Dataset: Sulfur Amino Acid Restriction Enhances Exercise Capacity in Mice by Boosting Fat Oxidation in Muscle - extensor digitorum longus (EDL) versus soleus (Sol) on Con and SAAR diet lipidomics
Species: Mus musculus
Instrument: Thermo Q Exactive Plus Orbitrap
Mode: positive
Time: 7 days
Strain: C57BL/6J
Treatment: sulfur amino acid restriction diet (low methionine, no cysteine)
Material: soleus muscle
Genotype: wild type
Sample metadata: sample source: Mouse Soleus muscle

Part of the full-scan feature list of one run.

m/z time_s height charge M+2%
756.436 389 1.8e6 1 -
732.400 390 3.6e6 1 -
374.253 390 3.4e6 1 -
512.306 390 2.9e6 1 -
656.384 390 2.2e6 1 -
654.368 390 2.1e6 1 -
506.332 390 1.8e6 1 -
600.322 391 5.1e7 1 6
436.253 391 2.5e7 1 3
605.277 391 7.9e6 1 6
318.190 391 6.0e6 1 -
464.284 391 4.4e6 1 -
518.332 391 4.2e6 1 -
682.399 391 4.0e6 1 -
492.316 391 3.9e6 1 -
628.353 391 3.9e6 1 -
400.268 391 2.3e6 1 -
344.279 391 2.0e6 - -
376.211 391 2.0e6 1 -
441.209 391 1.9e6 - -
456.279 391 1.9e6 - -
658.363 393 4.8e6 1 -
408.222 394 4.8e6 1 -
663.319 394 2.3e6 1 -
526.285 396 9.8e7 1 5
531.240 396 1.0e7 1 -
554.316 396 8.5e6 1 -
608.363 396 8.0e6 1 -
582.347 396 4.9e6 1 -
438.269 396 3.0e6 1 -
596.363 396 2.1e6 1 -
730.384 396 2.0e6 1 -
612.358 396 1.8e6 1 -
656.348 397 3.6e6 1 -
450.269 397 3.0e6 1 -
580.332 397 2.7e6 1 -
589.282 397 2.7e6 1 -
862.463 397 2.5e6 1 -
267.158 397 2.1e6 - -
564.337 397 1.9e6 1 -
788.426 398 4.3e6 1 -
452.248 400 1.3e8 1 4
480.279 400 9.9e6 1 -
534.326 400 8.5e6 1 -
457.203 400 6.6e6 1 -
508.311 400 6.5e6 1 -
522.327 400 3.6e6 1 -
506.295 400 3.0e6 1 -
515.246 400 2.9e6 1 -
416.263 400 2.9e6 1 -
490.300 400 2.6e6 1 -
772.431 400 2.2e6 1 -
362.216 401 4.1e7 1 -
418.242 401 6.7e6 1 -
508.275 401 6.4e6 1 -
418.279 401 4.9e6 1 -
444.295 401 4.3e6 1 -
368.242 401 2.8e6 1 -
432.295 401 2.3e6 1 -
478.264 401 2.3e6 - -
564.301 401 1.8e6 1 -
446.274 401 1.8e6 - -
548.306 401 1.8e6 1 -
714.389 403 6.0e6 1 -
390.247 403 5.6e6 1 -
582.311 403 5.5e6 1 -
432.258 403 4.1e6 1 -
386.253 403 3.9e6 1 -
550.322 403 3.4e6 - -
624.358 403 3.3e6 1 -
698.395 403 2.7e6 1 -
325.200 403 2.3e6 1 -
376.232 403 2.0e6 - -
394.242 403 1.8e6 - -
360.237 404 2.1e6 - -
388.268 404 1.9e6 - -
434.238 405 5.0e6 1 -
706.327 405 2.4e6 1 -
640.353 407 7.8e6 1 -
436.268 407 2.4e6 1 -
334.185 407 2.1e6 - -
383.166 408 4.0e6 1 -
378.211 410 9.3e7 1 2
460.290 410 8.4e6 1 -
406.243 410 8.0e6 1 -
434.274 411 8.2e6 1 -
311.185 411 5.4e6 1 -
448.290 411 4.9e6 1 -
476.285 412 4.2e6 1 -
402.248 412 3.7e6 1 -
273.148 412 3.2e6 1 -
567.320 414 2.0e6 - -
304.299 415 3.3e6 1 -
343.295 415 3.0e6 1 -
344.279 415 1.9e6 1 -
566.317 418 7.8e6 - -
484.269 419 3.3e6 1 -
404.263 419 1.9e6 1 -
337.104 421 3.2e6 1 -
295.226 422 3.7e6 1 -
358.201 425 7.2e6 1 -
370.294 428 6.3e6 1 -
277.179 429 3.2e8 1 1
299.161 429 2.5e7 1 2
295.190 429 7.8e6 1 -
337.236 429 6.2e6 1 -
294.206 429 3.3e6 1 -
343.295 429 3.0e6 - -
376.284 429 2.5e6 1 -
575.333 429 2.5e6 1 -
322.237 429 1.8e6 1 -
279.230 431 5.9e6 1 -
297.242 431 5.0e6 1 -
311.164 435 8.6e6 1 -
316.320 436 6.3e6 - -
492.280 436 6.0e6 1 4
396.310 439 4.1e6 1 -
418.258 440 6.8e6 1 -
321.242 442 5.0e6 1 -
332.331 442 4.9e6 1 -
265.179 442 4.2e6 1 -
319.226 443 2.3e7 1 2
261.184 443 5.5e6 1 -
359.219 443 5.2e6 1 -
436.341 443 3.6e6 1 -
382.294 443 2.1e6 1 -
289.216 443 2.0e6 1 -
372.310 445 1.1e7 1 2
355.284 445 3.1e6 1 -
440.267 445 2.4e6 1 -
294.206 449 2.9e6 1 -
258.279 450 3.2e6 1 -
293.174 452 4.3e7 1 1
478.316 452 6.9e6 1 4
315.156 452 1.9e6 1 -
392.279 453 2.0e6 1 -
277.179 456 2.5e7 1 1
398.326 456 1.6e7 1 3
299.161 456 7.7e6 1 -
466.258 456 3.8e6 1 4
284.331 457 2.6e6 1 -
269.247 459 6.8e6 1 -
337.273 460 2.8e6 1 -
365.135 461 7.1e6 1 -
317.210 461 5.1e6 1 -
442.258 461 2.1e6 1 -
291.231 463 2.4e6 1 -
442.352 466 2.2e6 1 -
303.231 467 5.5e6 1 -
526.316 467 2.9e6 1 -
722.504 467 2.4e6 1 9
315.195 468 7.7e7 1 2
337.177 468 6.2e6 1 -
424.341 470 2.1e7 1 3
339.289 470 7.6e6 1 -
321.278 470 2.4e6 1 -
329.210 471 4.8e6 1 -
678.478 471 3.1e6 1 7
556.441 471 2.4e6 1 -
399.250 473 1.2e7 1 2
486.355 473 2.8e6 1 -
472.340 473 2.1e6 1 -
361.221 475 5.6e6 1 -
383.203 475 3.7e6 1 -
634.452 475 3.2e6 1 7
316.284 475 2.4e6 1 -
512.300 475 1.9e6 1 -
335.125 477 9.5e6 1 -
313.143 477 3.3e6 1 -
412.247 477 2.8e6 1 -
590.426 478 3.4e6 1 7
639.365 478 1.9e6 1 -
305.247 480 7.4e7 1 2
287.236 480 4.1e7 1 2
327.229 480 9.4e6 1 -
269.226 480 4.9e6 1 -
520.339 480 2.8e6 1 -
631.469 480 1.9e6 1 -
400.341 481 3.6e7 1 3
614.483 481 6.5e6 1 6
568.339 481 2.0e6 1 -
301.141 481 1.8e6 1 -
397.330 482 1.9e6 1 -
546.399 484 2.9e6 1 -
341.304 485 2.2e6 1 -
463.356 487 9.7e6 1 4
297.278 488 1.8e6 1 -
672.525 490 3.6e6 1 8
502.373 490 2.6e6 1 -
299.200 491 2.6e6 1 -
426.357 492 3.6e7 1 3
269.226 492 5.1e6 1 -
378.336 492 3.0e6 1 -
556.441 492 2.0e6 1 -
287.236 494 4.7e7 1 2
510.274 494 6.5e6 1 6
392.351 494 3.8e6 1 -
404.351 494 3.8e6 1 -
350.304 494 2.7e6 1 -
512.415 497 2.5e6 1 -
